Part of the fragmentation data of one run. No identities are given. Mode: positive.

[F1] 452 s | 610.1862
73.0504(1%), 147.0665(5%), 221.0851(13%), 267.0000(9%), 281.0510(17%), 311.2609(1%)
326.9678(3%), 355.0703(56%), 371.1031(2%), 384.9599(1%), 400.9834(7%), 415.0331(5%)
429.0756(1%), 489.0553(2%), 575.5041(3%), 577.1244(4%), 608.2551(2%), 610.1830(100%)

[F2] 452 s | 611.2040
147.0648(7%), 221.0828(21%), 222.0851(14%), 266.9992(20%), 268.0016(14%), 281.0508(16%)
282.0467(10%), 282.0597(9%), 313.2756(13%), 314.2672(7%), 355.0690(72%), 356.0714(100%)
371.1054(5%), 401.9828(9%), 416.0365(6%), 575.5002(21%), 578.1285(13%), 609.2626(6%)

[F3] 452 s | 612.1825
221.0854(7%), 223.0844(4%), 266.9960(6%), 267.9965(4%), 268.9993(6%), 281.0536(7%)
283.0520(5%), 343.0115(3%), 355.0667(29%), 356.0693(32%), 357.0712(46%), 400.9860(4%)
402.9813(8%), 417.0380(4%), 489.0709(4%), 576.4952(4%), 576.5223(4%), 612.1832(100%)

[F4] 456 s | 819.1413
184.0754(4%), 184.0856(3%), 383.1472(4%), 439.2016(17%), 495.2644(78%), 502.3607(2%)
551.3326(46%), 551.3635(8%), 591.5784(5%), 607.3770(22%), 750.5641(8%), 819.1448(100%)

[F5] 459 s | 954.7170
184.0715(1%), 184.0812(2%), 264.2717(7%), 630.6243(12%), 760.5867(15%), 954.7267(100%)

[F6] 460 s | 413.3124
148.8895(6%), 162.9489(24%), 219.1253(20%), 222.0186(21%), 232.9799(32%), 264.2732(34%)
293.0060(48%), 294.0064(4%), 319.1974(12%), 404.3130(45%), 413.3145(100%)

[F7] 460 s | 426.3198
101.0627(1%), 162.9474(24%), 222.0272(6%), 264.2664(9%), 404.3240(7%), 417.3170(42%)
426.3212(100%)

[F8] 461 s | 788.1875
86.0989(2%), 124.9999(4%), 184.0739(100%), 769.6552(5%), 785.1334(1%), 785.1783(1%)

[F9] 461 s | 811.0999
86.0970(2%), 184.0737(10%), 626.5706(3%), 626.6017(6%), 627.5901(88%), 627.6456(4%)
750.5825(19%), 751.5796(100%)

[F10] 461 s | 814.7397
86.0986(2%), 125.0004(4%), 184.0744(100%), 185.0768(27%), 796.6785(11%), 812.0956(10%)

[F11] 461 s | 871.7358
184.0736(21%), 185.0775(1%), 795.6761(2%), 812.5700(5%), 813.6219(2%), 813.6844(100%)
813.7483(4%), 871.7387(13%)

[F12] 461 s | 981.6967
184.0737(14%), 769.6649(1%), 785.1603(2%), 786.6098(1%), 787.6094(3%), 787.6705(100%)
981.6987(21%)

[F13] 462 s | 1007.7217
184.0737(13%), 795.6777(2%), 813.6848(100%), 813.7721(2%), 1007.7119(23%)

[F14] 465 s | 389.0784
116.9686(35%), 134.9792(5%), 152.9895(2%), 195.0363(100%), 329.0090(2%), 371.0547(19%)

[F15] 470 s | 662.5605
81.0720(2%), 121.1041(5%), 131.1031(7%), 135.1199(5%), 147.1166(4%), 247.2355(2%)
289.2513(30%), 335.2527(13%), 339.2892(100%), 363.2864(74%), 365.2993(13%), 553.4944(3%)
626.5838(4%), 627.5380(89%), 645.5328(36%), 645.5597(58%), 645.5837(7%)

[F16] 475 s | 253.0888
59.0640(40%), 59.0914(1%), 88.9390(3%), 92.9330(1%), 114.9524(2%), 116.9687(76%)
134.9807(6%), 152.9878(3%), 177.0371(1%), 195.0362(100%), 253.0884(9%)

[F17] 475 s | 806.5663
184.0748(11%), 185.0806(1%), 186.0797(1%), 361.2727(3%), 387.2808(1%), 387.2993(1%)
420.3262(1%), 420.3580(1%), 446.3413(2%), 617.5157(7%), 617.5670(1%), 623.4977(3%)
623.5311(1%), 665.5941(2%), 747.4998(4%), 747.6111(4%), 804.0729(1%), 806.5708(100%)

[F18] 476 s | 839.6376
162.9560(1%), 184.0732(10%), 656.5691(2%), 780.5690(13%), 839.6436(100%)

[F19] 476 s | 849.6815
184.0738(2%), 644.6143(1%), 666.6150(11%), 790.6102(20%), 846.9800(1%), 849.6760(100%)

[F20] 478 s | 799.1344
184.0762(1%), 217.0166(57%), 265.2654(4%), 278.2937(3%), 393.0430(3%), 411.0459(100%)
411.0760(11%), 587.0425(13%), 605.0718(64%), 618.6064(11%), 781.0745(13%)

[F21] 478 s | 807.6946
184.0742(8%), 185.0768(2%), 186.0774(1%), 387.2901(2%), 388.2948(2%), 421.3279(2%)
594.6050(1%), 594.6201(1%), 624.5034(1%), 624.5618(1%), 624.6273(8%), 666.5924(1%)
748.4847(1%), 748.5640(1%), 748.6175(20%), 805.1998(1%), 807.6915(100%)

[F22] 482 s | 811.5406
184.0737(38%), 217.0178(44%), 262.2534(7%), 263.2548(2%), 613.6136(4%), 617.1771(3%)
617.5131(100%), 628.5286(3%), 628.5914(5%), 630.6155(3%), 631.6217(16%), 649.6282(4%)
670.6084(4%), 670.6351(2%), 751.5729(2%), 752.5259(6%), 752.5812(13%), 793.6763(43%)

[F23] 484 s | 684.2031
73.0485(1%), 147.0665(1%), 207.0336(2%), 221.0846(5%), 223.0630(1%), 239.0936(1%)
266.9969(2%), 281.0516(3%), 295.1003(1%), 341.0179(16%), 355.0709(12%), 359.0271(2%)
400.9846(2%), 429.0891(28%), 489.0547(1%), 682.0321(1%), 684.2012(100%)

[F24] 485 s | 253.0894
59.0644(41%), 88.9408(2%), 114.9517(4%), 116.9688(72%), 134.9802(6%), 152.9892(3%)
195.0364(100%), 253.0897(10%)

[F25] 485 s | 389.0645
116.9688(34%), 134.9794(5%), 152.9894(2%), 195.0366(100%), 329.0077(2%), 371.0537(17%)
389.0664(5%)

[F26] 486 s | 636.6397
59.0634(4%), 250.2561(4%), 252.2714(5%), 264.2678(34%), 268.2668(6%), 282.2780(7%)
339.2995(2%), 588.6173(3%), 600.6084(6%), 600.6444(2%), 601.5191(4%), 618.6194(100%)
636.6379(33%)

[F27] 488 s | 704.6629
59.0675(14%), 184.0732(50%), 185.0761(5%), 704.6720(100%)

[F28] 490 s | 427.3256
118.9208(8%), 162.9474(13%), 185.1219(6%), 217.0197(2%), 222.0243(13%), 264.2646(3%)
418.3246(40%), 427.3297(100%)

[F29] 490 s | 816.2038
86.0988(2%), 125.0000(4%), 184.0734(100%), 797.6960(4%), 813.1225(3%)

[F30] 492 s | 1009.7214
184.0741(13%), 797.6912(1%), 815.7032(100%), 1009.7318(24%)

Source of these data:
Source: Homo sapiens
Method: QTOF positive mode
Material: plasma
Project: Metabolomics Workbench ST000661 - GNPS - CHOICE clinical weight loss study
